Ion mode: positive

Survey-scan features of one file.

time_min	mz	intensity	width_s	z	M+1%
14.69	290.614	7.1e0	3	-	-
14.69	100.956	6.7e0	2	-	-
14.70	145.957	3.5e1	6	-	-
14.71	144.985	1.8e1	14	-	-
14.71	606.600	1.4e1	3	-	-
14.71	530.479	1.0e1	5	-	-
14.71	182.968	3.8e1	10	-	-
14.71	270.097	2.7e1	4	-	-
14.71	548.531	1.5e1	9	-	-
14.71	608.611	1.3e1	5	-	-
14.71	582.594	1.3e1	13	-	-
14.71	525.533	1.0e1	4	-	-
14.71	101.963	8.1e0	4	-	-
14.72	538.548	2.2e1	6	-	-
14.72	241.890	1.9e1	5	-	-
14.72	622.630	1.6e1	4	-	-
14.72	531.453	5.2e0	4	-	-
14.73	590.561	2.0e1	9	-	-
14.73	496.499	1.9e1	10	-	-
14.73	138.977	1.5e1	3	-	-
14.73	246.890	6.9e0	3	-	-
14.74	592.587	1.9e1	8	-	-
14.74	618.585	1.7e1	3	-	-
14.75	145.961	2.9e1	6	-	-
14.75	632.625	1.5e1	11	-	-
14.75	100.955	8.4e0	5	-	-
14.76	311.259	2.5e1	3	-	-
14.76	114.018	1.0e1	7	-	-
14.76	635.636	7.1e0	6	-	-
14.76	114.078	6.5e0	6	-	-
14.76	652.683	9.1e0	3	-	-
14.77	505.254	3.0e1	8	-	-
14.77	560.527	1.9e1	8	-	-
14.77	492.462	1.7e1	10	-	-
14.78	494.482	1.8e1	4	-	-
14.79	522.506	2.1e1	4	-	-
14.79	588.559	1.4e1	6	-	-
14.79	295.900	9.1e0	4	-	-
14.79	670.644	7.2e0	3	-	-
14.80	467.272	1.4e1	5	-	-
14.81	549.515	1.0e1	6	-	-
14.82	483.268	1.4e1	5	-	-
14.82	115.964	2.3e1	5	-	-
14.82	102.130	1.6e1	11	-	-
14.82	686.657	1.1e1	4	-	-
14.83	554.571	1.7e1	4	-	-
14.83	618.596	1.6e1	6	-	-
14.83	201.008	8.1e0	5	-	-
14.83	128.956	7.0e0	9	-	-
14.84	241.885	2.2e1	5	-	-
14.84	603.584	1.2e1	4	-	-
14.84	593.598	1.1e1	3	-	-
14.85	637.304	2.1e1	5	-	-
14.85	582.603	1.4e1	3	-	-
14.85	586.547	1.4e1	7	-	-
14.85	113.520	9.0e0	3	-	-
14.86	564.547	2.1e1	4	-	-
14.86	620.601	1.8e1	5	-	-
14.86	604.593	1.7e1	4	-	-
14.86	500.534	7.1e0	8	-	-
14.87	538.531	2.4e1	3	-	-
14.87	608.615	2.2e1	7	-	-
14.87	485.297	1.0e1	2	-	-
14.87	186.987	3.9e1	9	-	-
14.87	282.283	2.9e1	4	-	-
14.87	552.559	2.4e1	4	-	-
14.87	506.254	1.3e1	2	-	-
14.88	594.589	2.9e1	8	1	59
14.88	522.511	2.5e1	4	-	-
14.88	532.493	1.7e1	4	-	-
14.88	628.559	1.3e1	5	-	-
14.88	649.652	1.1e1	10	-	-
14.88	637.650	9.1e0	5	-	-
14.89	505.261	4.1e1	7	-	-
14.89	508.498	2.8e1	12	-	-
14.89	566.566	2.0e1	3	1	60
14.89	244.890	1.4e1	5	-	-
14.89	182.193	1.1e1	6	-	-
14.90	270.102	2.5e1	10	-	-
14.90	483.280	1.4e1	3	-	-
14.91	313.276	4.6e1	9	-	-
14.91	494.478	2.5e1	5	-	-
14.91	618.620	1.8e1	6	-	-
14.92	646.646	2.3e1	5	-	-
14.92	577.561	1.7e1	6	-	-
14.92	605.584	1.3e1	4	-	-
14.93	539.197	4.8e1	8	-	-
14.93	582.584	1.8e1	5	-	-
14.93	644.613	1.2e1	3	-	-
14.93	138.979	1.9e1	4	-	-
14.93	271.106	1.5e1	5	-	-
14.94	576.564	2.5e1	5	-	-
14.94	564.552	2.1e1	4	-	-
14.94	113.966	1.7e1	5	-	-
14.94	633.609	1.1e1	6	-	-
14.95	182.965	4.8e1	12	-	-
14.95	518.476	1.7e1	3	-	-
14.95	270.605	1.1e1	5	-	-
14.95	285.919	1.0e1	8	-	-
14.95	611.657	1.0e1	6	-	-
